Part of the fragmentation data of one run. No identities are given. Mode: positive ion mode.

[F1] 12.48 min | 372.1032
<peak_mz>73.049 74.054 129.051 133.014 134.015 190.998 208.009 208.041 223.934 249.986 249.998 250.966 251.968 266.019 267.001 267.999 281.054 282.052 340.043 355.078 356.045 356.075</peak_mz>
<int>382 164 112 106 57 59 71 71 175 58 58 575 533 100 520 1000 62 248 91 116 139 463</int>

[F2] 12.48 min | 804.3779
<peak_mz>86.095 157.097 173.126 233.125 261.116 297.093 297.118 376.144 393.204 393.230 394.129 394.155 411.215 481.183 481.199 490.263 643.321 643.355 671.323 671.360 786.352 804.381</peak_mz>
<int>38 24 33 226 153 65 109 73 44 38 31 1000 77 221 28 42 64 96 311 33 177 376</int>

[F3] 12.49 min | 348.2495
<peak_mz>55.058 61.033 72.084 86.099 132.101 144.091 144.101 172.098</peak_mz>
<int>104 55 443 162 120 207 1000 572</int>

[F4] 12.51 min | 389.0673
<peak_mz>73.049 74.049 149.026 251.967 266.013 266.995 267.997 356.050 356.076 372.100 389.065</peak_mz>
<int>145 29 21 202 83 249 333 144 760 65 1000</int>

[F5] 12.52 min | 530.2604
<peak_mz>70.067 120.082 143.118 173.089 320.157 530.256</peak_mz>
<int>123 289 53 1000 157 253</int>

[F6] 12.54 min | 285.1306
<peak_mz>91.059 97.963 100.037 223.081 253.089 267.034 267.107 267.118 285.134</peak_mz>
<int>40 42 42 95 34 104 69 35 1000</int>

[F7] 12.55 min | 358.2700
<peak_mz>56.050 69.072 70.068 86.098 144.104 187.140 199.181 227.176 245.176 245.194 341.100</peak_mz>
<int>27 82 32 1000 83 22 750 170 47 84 59</int>

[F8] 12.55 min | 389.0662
<peak_mz>73.048 143.115 207.033 251.968 251.984 266.991 268.000 281.046 355.074 356.052 356.079 389.062</peak_mz>
<int>522 42 352 277 111 285 1000 176 197 263 725 413</int>

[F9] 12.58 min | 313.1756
<peak_mz>84.047 126.093 136.072 142.068 154.085 156.882 207.033 241.048</peak_mz>
<int>86 454 73 148 1000 117 89 48</int>

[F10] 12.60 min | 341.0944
<peak_mz>81.032 86.093 91.051 91.058 152.062 165.072 168.054 211.000 228.095 251.057 265.063</peak_mz>
<int>221 152 78 469 455 1000 212 595 371 519 400</int>

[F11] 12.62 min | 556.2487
<peak_mz>70.071 108.046 138.058 150.059 224.061 269.125 341.123 472.179 472.202 472.221 502.215 520.229</peak_mz>
<int>44 27 93 418 79 43 291 200 656 342 1000 389</int>

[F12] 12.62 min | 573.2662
<peak_mz>158.098 185.097 212.110 238.118 327.144 537.284</peak_mz>
<int>522 376 806 853 1000 321</int>

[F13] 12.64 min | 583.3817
<peak_mz>70.067 72.082 86.099 157.133 185.165 187.107 213.159 284.194 284.224 298.205 300.191 369.281 369.297 381.261 397.283 583.373</peak_mz>
<int>73 63 94 25 487 550 622 1000 23 87 70 266 149 66 609 640</int>

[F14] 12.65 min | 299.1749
<peak_mz>73.046 73.052 85.029 149.100 151.120 158.118 160.994 163.126 191.017 192.991 207.013 207.119 248.980 250.989 267.016 281.058 283.049 299.175</peak_mz>
<int>13 26 42 92 222 19 76 183 83 63 282 174 48 251 271 177 406 1000</int>

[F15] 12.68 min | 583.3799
<peak_mz>70.065 72.080 86.096 185.161 187.107 213.160 253.241 284.202 369.267 369.279 397.246 397.270 397.294 583.376</peak_mz>
<int>62 31 34 302 566 417 88 976 71 391 74 110 332 1000</int>

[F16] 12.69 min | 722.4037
<peak_mz>72.079 159.070 230.118 240.136 240.142 258.129 329.201 338.237 339.196 339.222 355.232 383.236 409.274 410.231 424.269 428.230 452.280 513.342 523.308 541.322 541.349 722.407</peak_mz>
<int>100 198 238 121 273 94 355 144 577 216 148 230 317 516 161 608 333 177 448 638 364 1000</int>

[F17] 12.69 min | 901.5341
<peak_mz>268.129 286.148 381.204 901.544</peak_mz>
<int>70 36 168 1000</int>

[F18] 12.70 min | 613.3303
<peak_mz>70.069 183.149 221.082 268.004 268.992 281.059 282.053 284.061 286.179 351.211 353.183 355.067 356.073 357.068 357.086 358.045 358.079 403.994 498.277 498.309 516.271 613.335</peak_mz>
<int>34 56 41 228 113 69 231 93 129 103 246 52 133 118 52 78 130 55 215 123 145 1000</int>

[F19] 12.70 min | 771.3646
<peak_mz>229.168 301.067 435.107 454.257 458.196 543.224 753.257</peak_mz>
<int>221 392 304 723 624 170 1000</int>

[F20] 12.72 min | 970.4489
<peak_mz>281.119 327.117 426.184 462.198 482.235 509.233 626.291 626.327 645.265 654.303 672.272 676.267 690.251 690.307 771.358 789.347 789.375 970.453</peak_mz>
<int>12 25 102 76 15 127 70 18 161 36 347 165 37 130 78 267 119 1000</int>

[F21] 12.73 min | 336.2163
<peak_mz>107.086 129.072 156.889 166.085 181.101 237.166 246.018 295.102 301.171 336.221</peak_mz>
<int>147 108 59 245 64 73 149 81 165 1000</int>

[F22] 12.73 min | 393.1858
<peak_mz>120.078 149.024 150.028 151.024 205.099 268.122 376.178 393.189</peak_mz>
<int>476 463 266 1000 155 711 316 430</int>

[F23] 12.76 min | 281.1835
<peak_mz>121.031 149.018 150.027 151.025 192.980 203.043 248.988 265.021 281.188</peak_mz>
<int>79 248 571 353 66 34 264 156 1000</int>

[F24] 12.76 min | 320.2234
<peak_mz>105.078 158.115 302.220 320.224</peak_mz>
<int>48 117 729 1000</int>

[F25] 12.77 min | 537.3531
<peak_mz>73.051 86.098 146.111 146.119 150.045 185.160 201.040 249.995 259.204 265.026 266.027 279.083 279.096 281.034 281.054 281.064 282.047 326.978 416.003 416.032 504.094</peak_mz>
<int>33 125 104 197 94 52 191 30 1000 31 47 96 208 48 225 145 419 35 117 392 388</int>

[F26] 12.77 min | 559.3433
<peak_mz>186.130 187.135 187.150 199.147 212.151 214.120 215.133 231.173 269.179 272.165 281.159 281.187 301.193 326.207 329.187 400.256 410.233 428.235 496.182 541.175 541.335 559.351</peak_mz>
<int>186 149 336 115 79 319 240 41 224 90 46 526 95 148 470 546 276 395 122 254 190 1000</int>

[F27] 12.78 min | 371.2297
<peak_mz>73.049 101.061 111.046 129.055 133.016 144.101 147.061 178.964 191.000 192.979 205.014 206.996 207.031 222.937 248.990 250.966 265.017 266.999 268.977 281.051 339.027 355.067</peak_mz>
<int>596 63 72 88 106 93 73 184 131 67 90 87 129 141 461 752 303 1000 76 399 54 373</int>

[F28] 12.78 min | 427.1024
<peak_mz>220.054 232.063 245.062 248.040 308.060 349.062 363.027 377.056 380.060 395.063 395.080</peak_mz>
<int>135 414 426 1000 318 763 173 176 707 541 811</int>

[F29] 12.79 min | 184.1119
<peak_mz>56.944 101.952 115.049 128.061 139.058 141.069 154.064 156.080 167.075 168.080 169.087 184.110</peak_mz>
<int>130 39 164 270 23 261 296 215 453 582 1000 750</int>

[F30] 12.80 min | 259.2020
<peak_mz>55.058 56.052 57.060 69.073 72.082 86.097 146.118 174.003 185.155 185.168</peak_mz>
<int>78 29 36 198 768 1000 530 23 32 68</int>

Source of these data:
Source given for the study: vinegar
Mass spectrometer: Agilent 5977B,  TripleTOF5600
Run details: material: commercial vinegar
Project: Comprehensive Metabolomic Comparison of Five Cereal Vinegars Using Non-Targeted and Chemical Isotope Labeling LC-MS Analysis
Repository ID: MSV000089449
